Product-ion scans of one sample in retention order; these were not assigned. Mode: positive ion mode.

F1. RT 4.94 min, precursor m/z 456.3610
98.059 / 171
114.090 / 52
120.080 / 31
126.054 / 182
141.138 / 35
142.087 / 27
166.086 / 24
167.118 / 32
169.134 / 609
170.136 / 56
195.113 / 53
197.128 / 532
198.131 / 54
217.134 / 22
263.139 / 947
264.142 / 131
343.283 / 27
360.192 / 1000
361.195 / 214
456.367 / 55

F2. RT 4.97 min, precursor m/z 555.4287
98.059 / 42
126.054 / 65
141.102 / 34
155.117 / 62
183.113 / 55
183.149 / 47
195.112 / 32
200.139 / 311
201.143 / 35
211.144 / 49
212.103 / 79
213.123 / 34
215.139 / 84
228.134 / 122
229.155 / 899
230.157 / 116
251.139 / 36
325.187 / 86
326.207 / 1000
327.210 / 216
328.216 / 37
553.334 / 105

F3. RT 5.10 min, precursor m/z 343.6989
112.086 / 220
114.091 / 39
120.080 / 126
127.086 / 71
140.081 / 40
142.097 / 365
154.097 / 39
155.081 / 106
156.094 / 133
157.108 / 119
169.109 / 215
183.149 / 57
186.135 / 113
197.103 / 186
214.130 / 671
215.132 / 53
216.133 / 34
217.133 / 71
229.154 / 1000
230.158 / 121
310.199 / 37
311.183 / 136

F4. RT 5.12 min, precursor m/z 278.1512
132.073 / 70
132.102 / 64
141.102 / 88
149.099 / 285
155.118 / 94
166.086 / 68
181.101 / 85
183.113 / 63
191.085 / 77
192.093 / 392
194.117 / 76
200.139 / 370
203.085 / 144
205.006 / 129
205.102 / 193
220.088 / 1000
221.093 / 177
228.134 / 171
229.156 / 107
233.038 / 542
235.112 / 141
263.138 / 67

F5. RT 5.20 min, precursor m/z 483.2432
116.070 / 73
188.069 / 45
205.097 / 29
215.139 / 63
229.155 / 72
286.204 / 39
292.206 / 94
340.259 / 34
341.771 / 121
342.272 / 52
343.280 / 50
357.206 / 27
379.245 / 313
379.747 / 188
380.248 / 42
385.245 / 1000
385.747 / 420
386.249 / 116
405.244 / 75
405.746 / 35
442.263 / 38
483.247 / 191

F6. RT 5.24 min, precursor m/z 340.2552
100.075 / 28
100.111 / 328
114.091 / 1000
115.094 / 66
128.106 / 60
131.129 / 33
142.086 / 405
143.089 / 35
156.103 / 21
185.165 / 73
199.180 / 46
213.162 / 73
227.177 / 76
230.198 / 56
244.213 / 35
326.247 / 28

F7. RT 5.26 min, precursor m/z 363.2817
114.090 / 697
115.094 / 39
116.070 / 32
142.086 / 999
143.089 / 65
171.149 / 90
185.165 / 397
186.167 / 32
188.176 / 421
189.179 / 36
213.160 / 790
214.163 / 104
220.168 / 42
227.175 / 68
257.210 / 47
269.702 / 60
287.244 / 85
312.228 / 60
316.166 / 52
326.244 / 1000
327.247 / 172
363.287 / 464

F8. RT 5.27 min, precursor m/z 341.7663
100.075 / 32
100.111 / 1000
101.114 / 63
114.090 / 754
115.094 / 49
128.106 / 99
131.129 / 40
142.086 / 594
143.089 / 51
156.102 / 63
185.165 / 236
186.168 / 32
199.180 / 103
213.160 / 254
214.164 / 31
227.177 / 140
230.198 / 89
244.213 / 56
326.246 / 186
327.249 / 31
340.261 / 137
341.771 / 121

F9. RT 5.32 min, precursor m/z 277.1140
105.032 / 101
115.054 / 83
120.081 / 280
130.065 / 76
135.055 / 158
155.117 / 79
163.050 / 423
175.051 / 89
190.080 / 68
191.085 / 558
192.093 / 871
200.139 / 83
201.123 / 138
202.077 / 236
203.085 / 345
204.092 / 111
205.101 / 123
219.081 / 104
220.088 / 1000
221.092 / 136
231.112 / 496
277.117 / 121

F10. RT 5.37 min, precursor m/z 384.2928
100.075 / 77
114.091 / 667
115.094 / 46
131.129 / 62
142.086 / 660
143.089 / 48
171.149 / 61
185.165 / 686
186.168 / 75
188.176 / 42
196.133 / 69
199.144 / 47
213.161 / 823
214.164 / 97
230.197 / 74
278.221 / 134
312.233 / 76
326.244 / 1000
327.247 / 191
329.266 / 252
330.269 / 52
384.297 / 252

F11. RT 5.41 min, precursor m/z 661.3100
116.070 / 198
147.076 / 109
159.092 / 1000
183.149 / 187
194.093 / 142
211.144 / 235
222.088 / 104
225.160 / 250
227.103 / 106
229.119 / 108
229.155 / 414
244.129 / 867
245.131 / 113
272.176 / 189
307.176 / 135
326.208 / 468
335.171 / 193
341.180 / 146
344.182 / 105
415.198 / 336
433.206 / 117
659.335 / 125

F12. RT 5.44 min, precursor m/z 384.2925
100.075 / 67
114.090 / 495
116.070 / 48
142.086 / 594
143.088 / 49
144.101 / 147
185.165 / 532
186.168 / 50
196.133 / 69
199.144 / 89
213.160 / 727
214.163 / 103
230.198 / 99
278.220 / 110
278.721 / 48
312.231 / 43
326.244 / 1000
327.247 / 183
329.266 / 98
343.282 / 78
371.723 / 71
384.297 / 141

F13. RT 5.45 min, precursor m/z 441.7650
159.091 / 45
188.070 / 60
205.097 / 41
312.221 / 138
312.723 / 42
340.216 / 65
348.714 / 66
349.217 / 29
405.261 / 1000
405.762 / 469
406.264 / 105
406.765 / 28
411.262 / 42
411.762 / 31
419.773 / 55
424.252 / 33
427.257 / 155
427.758 / 67
433.256 / 786
433.757 / 359
434.259 / 101
441.770 / 29

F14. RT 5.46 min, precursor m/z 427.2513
96.043 / 185
116.070 / 413
126.054 / 377
136.061 / 1000
137.064 / 72
142.087 / 70
144.065 / 500
185.165 / 86
213.159 / 117
215.138 / 429
224.165 / 94
229.155 / 101
236.165 / 133
284.186 / 106
302.195 / 101
326.245 / 164
348.070 / 807
379.249 / 71
391.247 / 159
391.747 / 74
423.254 / 128
423.756 / 136

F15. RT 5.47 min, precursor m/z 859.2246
97.027 / 24
136.061 / 777
137.064 / 40
232.083 / 21
348.070 / 1000
349.073 / 117
350.073 / 21
410.025 / 50
540.034 / 72
647.225 / 23
859.229 / 45

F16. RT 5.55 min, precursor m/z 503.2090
110.070 / 45
116.069 / 174
120.080 / 65
130.065 / 65
159.092 / 100
183.092 / 137
184.076 / 451
185.080 / 37
188.070 / 115
205.097 / 48
211.142 / 37
216.089 / 39
229.098 / 1000
229.154 / 122
230.101 / 170
243.076 / 42
245.129 / 38
255.148 / 33
362.151 / 82
379.245 / 82
392.235 / 42
503.215 / 68

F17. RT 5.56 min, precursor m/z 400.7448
109.075 / 99
112.086 / 70
115.086 / 44
116.070 / 64
127.086 / 48
129.102 / 61
130.065 / 42
159.092 / 191
168.114 / 50
188.071 / 209
196.108 / 58
205.097 / 140
213.134 / 100
242.164 / 60
251.171 / 116
253.167 / 70
298.222 / 69
307.211 / 1000
307.712 / 296
308.214 / 99
318.183 / 47
379.245 / 86

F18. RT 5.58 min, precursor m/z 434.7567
159.092 / 38
188.071 / 43
205.097 / 28
305.213 / 123
305.715 / 41
333.209 / 42
341.706 / 48
389.740 / 36
398.253 / 1000
398.755 / 460
399.256 / 112
404.254 / 34
412.767 / 54
413.267 / 28
414.248 / 30
417.243 / 23
420.248 / 107
420.749 / 52
426.248 / 583
426.750 / 259
427.251 / 77
434.761 / 43

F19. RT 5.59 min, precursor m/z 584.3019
116.070 / 100
147.075 / 81
212.104 / 182
213.122 / 74
217.131 / 78
227.104 / 74
229.155 / 777
230.156 / 122
244.129 / 1000
245.132 / 139
263.138 / 65
314.172 / 67
326.243 / 179
327.251 / 51
331.177 / 267
359.170 / 138
360.191 / 308
456.224 / 67
512.287 / 82
530.295 / 73
581.386 / 79
584.306 / 73

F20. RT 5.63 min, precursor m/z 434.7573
116.069 / 82
159.091 / 87
188.071 / 63
215.139 / 80
229.153 / 52
305.214 / 100
341.706 / 68
379.245 / 58
391.246 / 148
391.747 / 56
398.254 / 1000
398.755 / 457
399.257 / 84
412.767 / 55
414.247 / 187
414.750 / 83
415.249 / 109
420.248 / 121
426.247 / 630
426.751 / 276
427.249 / 61
434.760 / 79

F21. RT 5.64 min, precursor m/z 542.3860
114.091 / 79
116.070 / 63
120.079 / 32
129.101 / 23
142.085 / 50
170.081 / 31
183.149 / 54
185.165 / 179
188.070 / 38
211.144 / 60
213.160 / 281
214.162 / 38
215.140 / 104
229.155 / 89
230.158 / 25
326.244 / 1000
327.248 / 191
328.247 / 33
330.238 / 25
379.243 / 54
425.309 / 24
427.254 / 31

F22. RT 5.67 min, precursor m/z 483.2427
116.069 / 281
153.066 / 28
188.070 / 38
205.098 / 32
286.206 / 82
340.732 / 38
379.245 / 1000
379.746 / 395
380.248 / 80
385.245 / 103
385.747 / 35
407.239 / 34
433.772 / 121
434.274 / 58
442.775 / 32
455.275 / 258
455.776 / 118
456.277 / 46
477.270 / 113
477.771 / 54
478.271 / 28
483.247 / 102

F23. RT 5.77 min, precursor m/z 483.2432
116.070 / 172
159.092 / 82
201.139 / 107
205.096 / 71
229.133 / 101
229.155 / 53
257.128 / 243
286.206 / 131
371.267 / 128
371.766 / 61
378.731 / 93
379.246 / 1000
379.747 / 412
380.250 / 89
385.244 / 128
398.251 / 80
398.756 / 50
407.238 / 53
420.248 / 260
420.750 / 112
476.274 / 93
483.247 / 158

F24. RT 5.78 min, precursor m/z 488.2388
116.070 / 829
132.080 / 256
188.072 / 237
201.138 / 435
229.135 / 397
229.155 / 376
241.154 / 215
257.128 / 622
326.208 / 208
371.769 / 189
378.730 / 397
379.244 / 1000
379.746 / 386
380.249 / 172
398.254 / 439
420.248 / 837
420.750 / 449
421.250 / 170
476.273 / 241
476.776 / 228
485.275 / 286
486.278 / 170

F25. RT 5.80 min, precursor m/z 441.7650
159.092 / 38
188.070 / 46
205.097 / 25
312.222 / 123
312.723 / 44
340.217 / 39
348.714 / 52
396.748 / 33
405.261 / 1000
405.762 / 461
406.264 / 116
406.765 / 22
411.261 / 28
419.774 / 45
420.276 / 23
427.256 / 93
427.757 / 44
433.256 / 485
433.758 / 225
434.259 / 55
441.769 / 48

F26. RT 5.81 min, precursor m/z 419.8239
114.090 / 59
116.070 / 26
142.086 / 122
149.023 / 57
185.165 / 66
188.176 / 179
189.179 / 32
196.133 / 29
213.160 / 182
214.164 / 20
220.168 / 100
326.244 / 1000
326.747 / 106
327.247 / 132
419.828 / 69

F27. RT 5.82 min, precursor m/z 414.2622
116.069 / 12
126.102 / 13
129.101 / 13
159.091 / 38
188.070 / 56
205.097 / 27
238.155 / 12
241.165 / 13
253.166 / 21
255.181 / 16
256.181 / 11
265.186 / 21
268.699 / 12
272.192 / 11
291.703 / 11
298.223 / 11
321.227 / 242
321.728 / 89
322.230 / 19
326.247 / 12
412.251 / 12
414.266 / 1000

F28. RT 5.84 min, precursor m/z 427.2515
110.060 / 189
116.070 / 129
146.081 / 464
159.091 / 128
188.071 / 215
205.097 / 128
229.154 / 130
283.705 / 106
313.229 / 212
313.729 / 102
326.245 / 145
376.745 / 152
385.247 / 129
385.745 / 90
406.270 / 1000
406.770 / 487
407.273 / 112
408.247 / 163
408.749 / 117
420.248 / 169
425.260 / 107
427.256 / 281

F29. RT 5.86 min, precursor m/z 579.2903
226.154 / 41
229.154 / 399
302.149 / 49
320.237 / 125
320.739 / 52
326.207 / 339
326.242 / 61
327.214 / 55
405.261 / 241
405.761 / 105
413.277 / 1000
413.779 / 607
414.280 / 224
433.256 / 119
433.759 / 88
435.274 / 318
435.774 / 200
436.274 / 52
441.768 / 157
442.272 / 66
570.784 / 49
579.296 / 35

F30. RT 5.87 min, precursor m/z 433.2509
146.081 / 26
159.092 / 31
188.071 / 42
205.097 / 23
290.713 / 28
320.237 / 189
320.739 / 64
383.753 / 35
404.763 / 25
413.277 / 1000
413.778 / 452
414.280 / 114
414.781 / 20
430.253 / 44
430.754 / 32

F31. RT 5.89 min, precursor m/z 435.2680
146.081 / 28
159.092 / 29
188.070 / 31
290.713 / 23
320.237 / 163
320.739 / 57
383.753 / 25
404.764 / 23
413.277 / 1000
413.778 / 462
414.279 / 127
414.781 / 22
435.273 / 42

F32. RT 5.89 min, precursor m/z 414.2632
102.090 / 9
112.086 / 10
116.070 / 11
126.102 / 9
129.102 / 9
149.023 / 13
159.092 / 45
188.070 / 48
205.097 / 28
210.159 / 9
211.107 / 9
255.181 / 13
256.179 / 10
265.185 / 28
268.701 / 12
321.227 / 205
321.728 / 60
322.229 / 20
326.250 / 10
384.743 / 11
392.251 / 24
414.267 / 1000

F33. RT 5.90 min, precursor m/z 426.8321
114.090 / 79
116.070 / 75
142.086 / 89
185.165 / 88
188.071 / 53
197.128 / 74
199.108 / 53
202.191 / 241
213.159 / 172
220.167 / 85
263.139 / 203
297.187 / 97
298.177 / 132
326.244 / 1000
326.746 / 92
327.247 / 153
337.212 / 155
337.714 / 48
360.192 / 145
397.246 / 155
406.268 / 48
426.837 / 97

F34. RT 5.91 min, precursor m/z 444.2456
114.091 / 78
142.086 / 106
159.092 / 101
185.165 / 155
188.071 / 100
213.160 / 226
305.214 / 151
312.221 / 121
326.243 / 492
327.247 / 96
398.253 / 639
398.756 / 304
405.261 / 1000
405.763 / 459
406.264 / 108
422.256 / 537
422.756 / 226
423.258 / 117
427.258 / 93
433.256 / 519
433.757 / 231
444.249 / 103

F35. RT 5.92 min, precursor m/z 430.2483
146.080 / 216
169.133 / 112
171.113 / 117
197.129 / 154
199.107 / 177
202.191 / 113
263.139 / 581
264.143 / 107
296.197 / 174
297.187 / 238
297.687 / 97
298.176 / 415
320.237 / 198
326.243 / 412
337.213 / 93
360.192 / 334
369.249 / 97
395.265 / 96
397.245 / 404
413.276 / 1000
413.777 / 90
430.253 / 483

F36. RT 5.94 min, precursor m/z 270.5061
99.091 / 275
101.002 / 477
126.098 / 109
130.065 / 118
132.080 / 207
138.126 / 128
146.060 / 190
149.127 / 157
152.070 / 105
158.083 / 192
158.115 / 192
159.092 / 194
188.071 / 416
191.068 / 1000
192.070 / 124
194.990 / 122
196.094 / 135
225.104 / 165
225.126 / 351
241.177 / 153
251.177 / 131
253.096 / 104

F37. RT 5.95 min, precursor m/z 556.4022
116.070 / 222
148.059 / 118
170.083 / 148
195.111 / 115
211.145 / 135
229.155 / 600
244.129 / 137
263.138 / 527
307.183 / 140
326.206 / 208
326.244 / 587
340.259 / 142
360.192 / 1000
361.196 / 226
379.247 / 304
396.232 / 244
396.735 / 215
400.224 / 589
400.729 / 141
405.260 / 355
405.764 / 259
553.336 / 123

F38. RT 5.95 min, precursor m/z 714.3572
116.069 / 192
147.077 / 125
213.120 / 89
229.097 / 76
229.154 / 562
230.114 / 85
244.129 / 1000
245.136 / 116
302.150 / 75
326.207 / 146
326.246 / 97
360.189 / 190
379.247 / 101
405.260 / 86
405.763 / 112
414.271 / 112
619.197 / 146
639.398 / 78
695.390 / 75
710.336 / 73
711.482 / 73
712.404 / 97

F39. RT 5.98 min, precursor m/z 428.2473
116.070 / 79
169.134 / 128
171.113 / 124
197.128 / 219
199.108 / 253
199.145 / 71
263.139 / 1000
264.142 / 152
296.197 / 283
297.187 / 687
297.688 / 241
298.177 / 576
299.179 / 102
313.750 / 74
326.245 / 93
345.713 / 116
360.191 / 661
361.195 / 129
369.249 / 124
395.266 / 168
397.245 / 624
398.247 / 133

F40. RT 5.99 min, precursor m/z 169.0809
95.085 / 75
98.036 / 167
99.043 / 52
103.054 / 322
105.044 / 45
105.069 / 249
107.062 / 51
109.063 / 75
110.060 / 80
111.045 / 51
112.113 / 47
120.081 / 264
121.082 / 67
122.095 / 52
123.079 / 50
126.030 / 1000
127.037 / 532
127.058 / 45
128.043 / 51
133.065 / 51
139.002 / 52
144.044 / 45

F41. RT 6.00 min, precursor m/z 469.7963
116.070 / 112
146.081 / 58
156.074 / 43
159.091 / 38
188.070 / 36
205.099 / 34
215.138 / 101
229.156 / 88
259.145 / 38
312.221 / 116
312.721 / 64
326.245 / 39
379.244 / 105
379.746 / 62
396.749 / 36
399.261 / 37
405.261 / 1000
405.763 / 458
406.265 / 165
446.246 / 64
453.253 / 33
461.289 / 123

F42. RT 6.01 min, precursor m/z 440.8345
116.070 / 85
159.092 / 138
188.071 / 87
229.155 / 50
305.232 / 86
318.738 / 73
319.232 / 74
326.244 / 163
341.224 / 66
390.271 / 63
398.269 / 330
398.771 / 161
405.261 / 73
412.270 / 359
412.772 / 160
413.273 / 48
421.258 / 78
433.257 / 48
434.264 / 1000
434.765 / 378
435.267 / 121
439.248 / 68

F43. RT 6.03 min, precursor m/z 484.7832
116.070 / 936
120.080 / 257
159.093 / 257
229.153 / 322
237.067 / 234
255.080 / 241
326.208 / 271
326.246 / 282
379.245 / 467
379.743 / 322
405.260 / 327
405.761 / 246
427.256 / 1000
427.757 / 653
428.259 / 223
462.790 / 257
464.789 / 243
476.275 / 479
476.777 / 203
478.281 / 211
481.768 / 183
484.787 / 198

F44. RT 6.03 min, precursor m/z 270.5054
98.023 / 375
120.081 / 206
126.103 / 236
127.051 / 321
130.065 / 426
151.002 / 203
153.995 / 277
154.097 / 193
159.093 / 375
171.064 / 196
183.114 / 1000
184.117 / 416
188.071 / 591
189.114 / 213
194.989 / 341
197.127 / 456
205.098 / 209
222.112 / 497
225.071 / 574
227.107 / 720
229.153 / 959
251.176 / 209

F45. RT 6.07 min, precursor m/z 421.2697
102.090 / 9
109.075 / 7
112.086 / 6
126.102 / 11
129.102 / 7
159.092 / 26
188.070 / 31
205.097 / 20
210.160 / 7
238.155 / 13
253.166 / 10
255.181 / 18
263.188 / 6
272.194 / 20
275.708 / 6
298.710 / 6
305.232 / 8
328.235 / 172
328.736 / 60
329.237 / 11
340.270 / 6
421.274 / 1000

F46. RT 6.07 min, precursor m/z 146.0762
99.010 / 368
100.011 / 154
102.000 / 154
102.952 / 126
102.970 / 198
103.053 / 566
105.006 / 159
105.043 / 137
106.064 / 1000
107.072 / 500
109.053 / 374
109.986 / 187
116.058 / 154
118.064 / 588
120.081 / 231
120.925 / 154
121.028 / 187
122.096 / 159
131.073 / 275
132.055 / 209
134.917 / 297
135.103 / 137

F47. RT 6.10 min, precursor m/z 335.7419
129.101 / 357
130.064 / 99
130.086 / 331
147.112 / 838
171.149 / 1000
172.152 / 87
185.165 / 694
186.168 / 79
190.033 / 77
199.144 / 403
213.160 / 597
214.162 / 67
216.011 / 177
217.096 / 73
234.022 / 79
242.186 / 117
259.144 / 680
260.147 / 145
260.197 / 815
261.200 / 123
293.058 / 69
312.229 / 119

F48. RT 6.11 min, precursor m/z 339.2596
123.054 / 266
129.101 / 431
130.086 / 639
144.044 / 97
147.112 / 917
162.037 / 171
171.149 / 641
185.165 / 712
186.168 / 137
188.017 / 116
189.024 / 176
190.031 / 222
199.144 / 146
213.160 / 432
216.011 / 644
216.089 / 151
217.098 / 410
234.022 / 100
259.144 / 1000
260.147 / 221
260.197 / 447
339.264 / 108

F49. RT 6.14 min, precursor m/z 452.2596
95.058 / 328
112.085 / 224
114.091 / 255
116.070 / 1000
120.080 / 359
128.070 / 207
130.065 / 269
132.081 / 294
134.070 / 274
154.095 / 219
159.092 / 353
188.071 / 314
211.196 / 202
215.141 / 216
235.990 / 283
244.164 / 210
253.167 / 238
326.239 / 204
337.229 / 213
429.274 / 230
429.774 / 246
430.271 / 272

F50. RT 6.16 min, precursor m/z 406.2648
110.059 / 351
111.043 / 28
111.063 / 46
126.101 / 17
128.070 / 24
146.081 / 379
147.084 / 52
159.091 / 39
188.071 / 45
205.097 / 20
257.187 / 18
283.705 / 26
293.233 / 16
313.229 / 200
313.730 / 67
314.231 / 17
376.744 / 23
377.245 / 14
385.258 / 15
397.755 / 26
398.257 / 15
406.269 / 1000

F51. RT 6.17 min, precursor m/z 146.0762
99.010 / 196
99.066 / 67
102.089 / 122
102.979 / 119
103.053 / 1000
105.044 / 311
105.952 / 81
107.072 / 63
108.016 / 226
110.061 / 89
111.063 / 81
116.908 / 133
117.057 / 81
118.066 / 119
119.087 / 85
120.054 / 115
121.084 / 119
131.050 / 163
131.961 / 96
134.918 / 119
142.154 / 67
143.074 / 100

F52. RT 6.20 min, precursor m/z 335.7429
114.091 / 344
129.102 / 290
130.065 / 385
130.089 / 150
142.085 / 328
147.112 / 508
149.087 / 134
171.148 / 1000
185.165 / 913
188.070 / 208
199.145 / 465
203.104 / 153
213.159 / 688
216.013 / 150
221.162 / 131
242.101 / 137
259.146 / 172
260.196 / 339
273.180 / 158
316.195 / 156
316.226 / 148
326.244 / 229

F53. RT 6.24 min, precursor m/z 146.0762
96.044 / 158
97.049 / 29
98.059 / 317
98.080 / 36
99.044 / 27
99.066 / 581
100.074 / 788
103.053 / 162
103.115 / 29
103.955 / 40
108.063 / 41
110.059 / 1000
111.044 / 201
111.063 / 119
116.910 / 36
117.060 / 58
118.056 / 43
121.028 / 29
127.059 / 47
128.071 / 34
129.073 / 34
131.050 / 68

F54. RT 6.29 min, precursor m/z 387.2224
130.065 / 480
132.080 / 392
159.092 / 934
160.095 / 99
170.060 / 1000
171.064 / 111
183.091 / 118
184.076 / 810
185.079 / 117
188.071 / 268
205.097 / 175
229.097 / 621
253.166 / 315
270.193 / 139
313.661 / 113
364.717 / 595
365.219 / 350
365.720 / 129
370.202 / 162
378.714 / 763
379.215 / 353
387.227 / 250

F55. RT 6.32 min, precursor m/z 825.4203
110.059 / 50
146.081 / 231
147.085 / 31
422.194 / 359
423.197 / 108
424.209 / 1000
425.213 / 254
426.217 / 42

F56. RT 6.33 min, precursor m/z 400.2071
110.059 / 1000
111.043 / 99
111.062 / 63
128.070 / 69
135.044 / 36
146.081 / 741
147.084 / 48
213.091 / 163
214.094 / 23
255.138 / 92

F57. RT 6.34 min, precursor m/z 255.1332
103.053 / 190
105.069 / 69
107.048 / 866
108.051 / 79
117.033 / 53
121.028 / 71
123.044 / 91
129.069 / 57
135.043 / 967
136.047 / 72
137.059 / 52
152.061 / 419
165.070 / 346
166.077 / 167
167.085 / 373
168.089 / 50
176.062 / 113
177.070 / 242
195.080 / 229
212.083 / 59
213.091 / 1000
214.094 / 145

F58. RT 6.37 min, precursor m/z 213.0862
103.053 / 209
104.062 / 68
107.048 / 1000
108.052 / 78
109.027 / 59
115.053 / 107
121.027 / 99
128.060 / 164
129.068 / 56
135.043 / 501
136.047 / 64
141.069 / 138
151.054 / 95
152.061 / 475
153.065 / 82
165.070 / 619
166.076 / 202
167.084 / 192
176.062 / 129
177.069 / 140
178.078 / 73
194.073 / 86

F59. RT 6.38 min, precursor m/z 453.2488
114.056 / 382
116.070 / 784
129.102 / 618
146.084 / 382
155.083 / 382
159.094 / 392
170.080 / 392
185.162 / 539
187.107 / 392
213.124 / 853
229.156 / 1000
275.169 / 422
292.199 / 402
398.264 / 412
425.253 / 412
426.335 / 471
431.256 / 921
431.759 / 784
433.310 / 441
440.177 / 382
450.259 / 422
451.315 / 480

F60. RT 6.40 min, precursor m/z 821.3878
110.059 / 282
111.063 / 24
128.070 / 24
146.081 / 953
147.084 / 82
213.091 / 26
255.137 / 83
422.194 / 1000
423.197 / 240
424.204 / 70

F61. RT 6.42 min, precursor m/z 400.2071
110.059 / 1000
111.043 / 96
111.062 / 62
128.070 / 68
135.044 / 36
146.081 / 745
147.084 / 51
213.091 / 175
214.094 / 24
255.138 / 106

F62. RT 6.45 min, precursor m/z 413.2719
110.059 / 62
126.102 / 18
146.081 / 87
154.097 / 15
159.092 / 36
188.070 / 49
205.097 / 28
246.177 / 15
264.196 / 19
290.713 / 29
307.249 / 15
318.180 / 11
320.237 / 206
320.739 / 77
321.241 / 12
383.752 / 42
384.255 / 19
392.267 / 18
392.767 / 13
404.762 / 25
405.263 / 13
413.277 / 1000

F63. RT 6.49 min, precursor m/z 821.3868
110.059 / 293
128.069 / 38
146.081 / 1000
147.084 / 72
213.091 / 39
229.155 / 29
255.139 / 118
256.140 / 32
422.195 / 94
423.196 / 24
427.254 / 21

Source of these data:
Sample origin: Photorhabdus or Xenorhabdus
Mass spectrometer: impact
Preparation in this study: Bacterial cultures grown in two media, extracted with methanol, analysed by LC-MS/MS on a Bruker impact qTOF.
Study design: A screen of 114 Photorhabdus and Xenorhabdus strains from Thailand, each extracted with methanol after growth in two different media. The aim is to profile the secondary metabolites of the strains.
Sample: extract: methanol; material: bacterial culture extract; method: Bruker impact qTOF LC-MS/MS
Data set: PhotoXeno Thai screen
